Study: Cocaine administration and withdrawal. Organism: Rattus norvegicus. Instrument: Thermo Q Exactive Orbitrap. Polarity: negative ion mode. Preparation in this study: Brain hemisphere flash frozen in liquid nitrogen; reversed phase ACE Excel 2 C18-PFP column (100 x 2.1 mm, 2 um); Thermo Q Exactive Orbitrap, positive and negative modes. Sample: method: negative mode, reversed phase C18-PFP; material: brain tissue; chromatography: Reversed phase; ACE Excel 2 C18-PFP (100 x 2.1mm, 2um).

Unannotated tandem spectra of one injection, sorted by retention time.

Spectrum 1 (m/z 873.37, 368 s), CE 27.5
masses <- c(726.65, 741.62, 811.65, 812.63)
heights <- c(14, 100, 3, 3)

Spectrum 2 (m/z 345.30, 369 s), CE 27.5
masses <- c(313.28, 314.35, 331.27)
heights <- c(100, 15, 4)

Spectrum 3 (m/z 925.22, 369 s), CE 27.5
masses <- c(487.29, 494.44, 663.18, 664.21, 837.17, 838.08, 863.72, 903.36, 904.08)
heights <- c(8, 4, 33, 6, 100, 17, 5, 4, 4)

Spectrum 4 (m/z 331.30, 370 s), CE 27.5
masses <- c(313.29, 314.32, 331.27)
heights <- c(100, 19, 3)

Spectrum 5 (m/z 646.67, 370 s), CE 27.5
masses <- c(237.29, 263.20, 347.34, 364.46, 365.39, 366.33, 390.48, 391.43, 392.52, 406.39, 598.74, 614.59, 615.64, 616.74, 617.65, 627.67, 628.62, 629.58)
heights <- c(7, 21, 15, 32, 54, 12, 100, 25, 7, 19, 14, 29, 13, 77, 38, 29, 16, 8)

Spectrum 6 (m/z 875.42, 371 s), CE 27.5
masses <- c(726.65, 727.64, 728.78, 741.68, 742.71, 743.80, 752.60, 753.61, 754.59, 811.65, 812.72)
heights <- c(100, 49, 9, 60, 29, 15, 12, 10, 4, 4, 5)

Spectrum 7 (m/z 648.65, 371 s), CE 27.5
masses <- c(263.23, 347.33, 364.44, 365.43, 366.36, 367.46, 390.45, 391.38, 392.43, 406.45, 407.46, 599.62, 614.65, 615.74, 616.71, 617.64, 618.67, 629.66)
heights <- c(24, 13, 32, 74, 38, 11, 100, 58, 17, 22, 13, 13, 22, 29, 78, 76, 20, 14)

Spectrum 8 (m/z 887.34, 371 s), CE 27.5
masses <- c(329.00, 355.04, 419.36, 499.51, 581.33, 739.54, 740.56, 764.89, 765.55, 766.55, 809.59, 823.85, 824.67, 825.81, 826.78, 827.64, 836.75, 855.59)
heights <- c(6, 5, 9, 6, 12, 34, 5, 14, 100, 25, 10, 21, 100, 43, 52, 10, 7, 5)

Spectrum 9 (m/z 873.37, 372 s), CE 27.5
masses <- c(710.51, 726.67, 741.66)
heights <- c(5, 15, 100)

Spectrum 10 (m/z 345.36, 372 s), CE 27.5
masses <- c(313.26, 314.28, 331.29)
heights <- c(100, 21, 5)

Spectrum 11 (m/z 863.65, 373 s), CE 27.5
masses <- c(540.23, 690.21, 708.11, 714.67, 715.56, 716.61, 740.78, 741.63, 742.64, 785.49, 799.86, 800.62, 801.77, 810.54, 822.18, 823.80, 824.81, 845.44)
heights <- c(20, 7, 10, 53, 61, 8, 16, 100, 36, 20, 6, 60, 26, 6, 6, 17, 6, 9)

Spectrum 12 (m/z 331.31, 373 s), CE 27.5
masses <- c(313.34, 314.27, 331.32)
heights <- c(100, 16, 3)

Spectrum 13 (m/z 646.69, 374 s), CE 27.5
masses <- c(237.29, 263.26, 347.33, 364.44, 365.42, 366.37, 390.46, 391.41, 392.49, 406.40, 598.65, 614.65, 615.80, 616.66, 617.69, 627.57, 628.61, 629.74)
heights <- c(5, 22, 13, 29, 52, 15, 100, 24, 6, 16, 12, 27, 14, 75, 29, 33, 20, 7)

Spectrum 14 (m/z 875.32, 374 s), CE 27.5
masses <- c(726.71, 727.66, 741.65, 742.65, 743.75, 752.60, 753.62, 811.73, 812.69)
heights <- c(100, 42, 63, 34, 13, 13, 9, 5, 5)

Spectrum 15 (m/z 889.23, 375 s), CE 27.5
masses <- c(726.63, 727.74, 740.07, 740.68, 741.64, 752.64, 753.68, 765.36, 766.59, 767.65, 768.51, 810.68, 811.53, 825.67, 826.58, 827.54, 828.67)
heights <- c(100, 44, 6, 40, 33, 10, 7, 4, 25, 50, 9, 6, 7, 30, 21, 8, 4)

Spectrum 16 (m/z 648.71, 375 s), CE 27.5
masses <- c(263.21, 264.34, 364.42, 365.39, 366.39, 367.38, 390.38, 391.46, 392.46, 406.37, 407.41, 599.66, 600.64, 615.61, 616.67, 617.71, 618.66, 629.55)
heights <- c(14, 12, 19, 58, 49, 15, 68, 78, 20, 17, 16, 16, 16, 37, 31, 100, 22, 20)

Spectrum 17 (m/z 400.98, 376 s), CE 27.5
masses <- c(294.86, 295.96, 400.85)
heights <- c(77, 4, 100)

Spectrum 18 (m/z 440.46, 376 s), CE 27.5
masses <- c(378.73, 400.84, 438.95)
heights <- c(4, 100, 5)

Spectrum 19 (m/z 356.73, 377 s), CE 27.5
masses <- c(204.94, 294.90, 310.88, 312.48, 337.13, 339.06)
heights <- c(4, 100, 10, 79, 8, 3)

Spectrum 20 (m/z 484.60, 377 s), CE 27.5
masses <- c(401.01, 440.79, 441.94, 461.24, 463.54)
heights <- c(16, 100, 4, 4, 5)

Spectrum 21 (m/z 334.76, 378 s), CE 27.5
masses <- c(294.90, 295.95)
heights <- c(100, 4)

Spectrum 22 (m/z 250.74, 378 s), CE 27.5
masses <- c(179.20, 188.93, 205.45, 206.58, 232.91, 235.22)
heights <- c(6, 38, 12, 100, 9, 13)

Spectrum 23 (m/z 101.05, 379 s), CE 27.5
masses <- c(57.00, 100.94)
heights <- c(25, 100)

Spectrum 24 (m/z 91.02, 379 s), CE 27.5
masses <- c(58.97, 71.01, 89.14, 90.97)
heights <- c(5, 4, 2, 100)

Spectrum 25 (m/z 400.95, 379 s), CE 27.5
masses <- c(294.90, 296.05, 356.95, 377.93, 382.86, 386.93, 400.96)
heights <- c(78, 3, 4, 14, 3, 2, 100)

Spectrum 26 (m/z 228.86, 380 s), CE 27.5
masses <- c(184.39, 184.99, 188.94, 211.12)
heights <- c(15, 51, 100, 5)

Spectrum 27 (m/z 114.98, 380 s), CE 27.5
masses <- c(70.97, 96.90, 115.01)
heights <- c(12, 2, 100)

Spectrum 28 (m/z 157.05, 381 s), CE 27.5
masses <- c(82.97, 96.97, 99.09, 111.06, 111.98, 112.98, 122.95, 124.98, 137.89, 139.04, 157.04)
heights <- c(1, 1, 1, 2, 1, 8, 1, 1, 2, 5, 100)

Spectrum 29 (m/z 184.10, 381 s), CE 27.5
masses <- c(69.03, 88.99, 92.96, 100.94, 106.86, 108.89, 113.07, 124.94, 135.80, 138.98, 140.04, 140.92, 151.07, 154.96, 156.23, 165.02, 167.02, 167.94)
heights <- c(9, 52, 8, 5, 6, 8, 6, 22, 6, 100, 15, 15, 14, 6, 4, 54, 14, 4)

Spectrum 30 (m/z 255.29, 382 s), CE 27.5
masses <- c(210.97, 236.93, 237.93)
heights <- c(4, 100, 7)

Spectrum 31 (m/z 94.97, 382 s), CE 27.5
masses <- c(65.09, 94.92)
heights <- c(1, 100)

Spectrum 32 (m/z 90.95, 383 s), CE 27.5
masses <- c(59.06, 71.01, 88.98, 90.96)
heights <- c(5, 8, 3, 100)

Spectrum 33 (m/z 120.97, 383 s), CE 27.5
masses <- c(76.96, 92.99, 120.91)
heights <- c(4, 1, 100)

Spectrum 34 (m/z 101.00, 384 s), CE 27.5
masses <- c(56.85, 100.95)
heights <- c(10, 100)

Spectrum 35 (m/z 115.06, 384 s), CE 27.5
masses <- c(70.87, 86.96, 97.03, 114.93)
heights <- c(3, 1, 2, 100)

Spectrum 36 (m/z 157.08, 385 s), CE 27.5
masses <- c(84.92, 111.08, 112.14, 113.07, 115.88, 124.89, 126.96, 128.05, 138.90, 157.04)
heights <- c(1, 1, 1, 4, 1, 1, 1, 1, 6, 100)

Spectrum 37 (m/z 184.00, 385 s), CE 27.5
masses <- c(57.02, 69.00, 89.04, 97.08, 101.04, 102.93, 109.19, 123.09, 124.11, 124.97, 137.19, 138.99, 153.86, 155.05, 156.79, 165.04, 166.22, 184.00)
heights <- c(13, 5, 22, 9, 17, 9, 8, 10, 5, 5, 6, 100, 8, 11, 6, 74, 6, 6)

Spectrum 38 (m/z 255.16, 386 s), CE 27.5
masses <- c(236.81, 254.87)
heights <- c(100, 15)

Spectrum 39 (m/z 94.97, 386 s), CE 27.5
masses <- c(65.03, 94.83)
heights <- c(1, 100)

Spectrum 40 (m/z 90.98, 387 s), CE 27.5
masses <- c(58.91, 70.98, 89.01, 90.99)
heights <- c(5, 5, 3, 100)

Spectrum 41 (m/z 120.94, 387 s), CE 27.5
masses <- c(76.93, 120.87)
heights <- c(2, 100)

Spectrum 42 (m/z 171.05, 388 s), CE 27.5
masses <- c(78.81, 84.95, 96.77, 99.19, 101.61, 106.21, 111.06, 126.07, 126.98, 128.09, 137.95, 143.01, 152.09, 153.08, 153.81, 171.07)
heights <- c(3, 1, 2, 2, 1, 1, 1, 10, 27, 2, 3, 1, 3, 22, 7, 100)

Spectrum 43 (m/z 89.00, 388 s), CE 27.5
masses <- c(88.88)
heights <- c(100)

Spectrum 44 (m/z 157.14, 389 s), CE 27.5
masses <- c(84.90, 94.84, 97.05, 98.99, 111.96, 113.05, 114.14, 127.93, 138.09, 139.02, 157.05)
heights <- c(1, 2, 1, 1, 1, 7, 1, 1, 1, 4, 100)

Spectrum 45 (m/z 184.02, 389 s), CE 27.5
masses <- c(57.05, 58.99, 69.01, 88.94, 95.09, 101.06, 126.15, 137.16, 138.96, 140.10, 141.09, 150.78, 155.07, 157.10, 164.94, 166.22, 167.28, 174.98)
heights <- c(5, 5, 6, 57, 5, 19, 5, 7, 100, 8, 8, 5, 8, 5, 64, 6, 6, 13)

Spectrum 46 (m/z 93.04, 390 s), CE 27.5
masses <- c(92.91)
heights <- c(100)

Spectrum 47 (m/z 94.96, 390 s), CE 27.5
masses <- c(93.98, 94.93)
heights <- c(6, 100)

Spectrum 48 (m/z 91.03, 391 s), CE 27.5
masses <- c(58.94, 70.90, 88.98, 90.95)
heights <- c(7, 7, 3, 100)

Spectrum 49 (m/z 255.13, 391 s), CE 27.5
masses <- c(236.01, 236.91, 237.91, 245.79, 246.95, 254.99)
heights <- c(5, 100, 7, 4, 4, 14)

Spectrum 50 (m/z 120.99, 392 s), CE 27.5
masses <- c(77.03, 120.85)
heights <- c(3, 100)

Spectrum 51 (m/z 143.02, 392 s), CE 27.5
masses <- c(71.00, 80.97, 97.06, 98.05, 99.00, 99.95, 113.05, 114.11, 114.99, 119.93, 124.93, 143.09)
heights <- c(1, 1, 1, 1, 3, 1, 1, 1, 1, 1, 3, 100)

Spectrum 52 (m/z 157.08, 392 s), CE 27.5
masses <- c(94.90, 98.81, 100.93, 110.87, 112.84, 113.89, 127.96, 138.86, 157.03)
heights <- c(2, 1, 1, 2, 7, 1, 1, 5, 100)

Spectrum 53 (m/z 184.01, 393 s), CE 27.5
masses <- c(84.84, 88.53, 89.14, 94.08, 100.82, 109.03, 112.93, 121.13, 124.97, 135.11, 138.93, 140.04, 154.93, 156.26, 156.98, 165.08, 166.00, 166.97)
heights <- c(7, 9, 37, 5, 12, 22, 8, 6, 7, 8, 100, 33, 8, 10, 9, 90, 7, 16)

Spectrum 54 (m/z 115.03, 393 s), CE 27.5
masses <- c(70.93, 97.10, 114.97)
heights <- c(1, 1, 100)

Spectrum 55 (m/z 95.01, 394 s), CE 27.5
masses <- c(94.02, 94.91)
heights <- c(5, 100)

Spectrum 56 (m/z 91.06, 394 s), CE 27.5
masses <- c(58.92, 70.99, 89.13, 90.95)
heights <- c(4, 7, 3, 100)

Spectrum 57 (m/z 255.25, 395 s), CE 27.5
masses <- c(210.92, 236.98, 238.12, 246.02, 246.96, 255.14)
heights <- c(4, 100, 6, 4, 9, 20)

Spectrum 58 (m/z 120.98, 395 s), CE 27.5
masses <- c(60.93, 76.95, 120.96)
heights <- c(1, 4, 100)

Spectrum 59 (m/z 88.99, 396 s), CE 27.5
masses <- c(88.97)
heights <- c(100)

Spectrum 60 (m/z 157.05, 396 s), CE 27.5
masses <- c(71.05, 87.05, 94.97, 98.98, 111.07, 111.98, 113.02, 114.19, 117.09, 127.08, 127.90, 137.69, 138.99, 156.99)
heights <- c(1, 1, 1, 1, 1, 1, 8, 1, 1, 1, 1, 1, 8, 100)

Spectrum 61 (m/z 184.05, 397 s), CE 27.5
masses <- c(56.95, 73.22, 88.99, 92.79, 97.28, 100.82, 109.09, 120.87, 123.23, 124.93, 136.93, 138.99, 139.98, 141.03, 142.00, 153.20, 164.94, 167.04)
heights <- c(3, 4, 29, 9, 5, 8, 18, 10, 7, 11, 5, 100, 5, 20, 6, 9, 71, 10)

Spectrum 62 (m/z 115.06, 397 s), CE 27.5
masses <- c(71.01, 97.00, 115.00)
heights <- c(1, 1, 100)

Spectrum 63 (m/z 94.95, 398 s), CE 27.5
masses <- c(94.81)
heights <- c(100)

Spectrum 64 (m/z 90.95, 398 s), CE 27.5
masses <- c(58.89, 71.06, 88.99, 90.92)
heights <- c(4, 7, 4, 100)

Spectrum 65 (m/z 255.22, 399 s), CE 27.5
masses <- c(197.00, 210.93, 235.91, 236.87, 237.95, 242.93, 245.94, 254.97)
heights <- c(5, 4, 19, 100, 4, 4, 12, 17)

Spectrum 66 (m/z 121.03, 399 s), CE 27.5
masses <- c(76.98, 120.95)
heights <- c(4, 100)

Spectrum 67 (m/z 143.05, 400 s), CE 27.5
masses <- c(86.95, 97.23, 98.02, 99.05, 100.02, 101.04, 111.95, 113.10, 114.09, 115.06, 125.04, 143.04)
heights <- c(1, 2, 2, 3, 1, 1, 1, 2, 1, 1, 3, 100)

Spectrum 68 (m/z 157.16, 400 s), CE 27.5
masses <- c(100.90, 112.00, 113.04, 114.08, 129.04, 130.13, 137.93, 139.06, 157.01)
heights <- c(1, 1, 5, 1, 1, 1, 1, 4, 100)

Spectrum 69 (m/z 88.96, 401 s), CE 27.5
masses <- c(88.06, 88.96)
heights <- c(5, 100)

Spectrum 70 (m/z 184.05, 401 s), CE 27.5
masses <- c(57.00, 68.99, 84.87, 88.90, 93.05, 100.99, 108.87, 109.81, 125.11, 139.03, 140.77, 153.24, 154.97, 156.92, 164.96, 166.02, 168.14, 176.08)
heights <- c(9, 4, 7, 22, 5, 17, 8, 4, 7, 100, 3, 7, 10, 7, 57, 14, 4, 6)

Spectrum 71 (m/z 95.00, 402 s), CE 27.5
masses <- c(94.82)
heights <- c(100)

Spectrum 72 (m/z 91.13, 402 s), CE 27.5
masses <- c(59.07, 70.92, 88.98, 91.02)
heights <- c(6, 11, 5, 100)

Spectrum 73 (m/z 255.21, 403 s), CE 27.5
masses <- c(193.10, 210.98, 236.81, 237.88, 245.35, 255.11)
heights <- c(3, 6, 100, 7, 12, 38)

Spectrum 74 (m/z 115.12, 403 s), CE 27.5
masses <- c(59.02, 70.97, 87.06, 97.01, 114.93)
heights <- c(1, 2, 1, 1, 100)
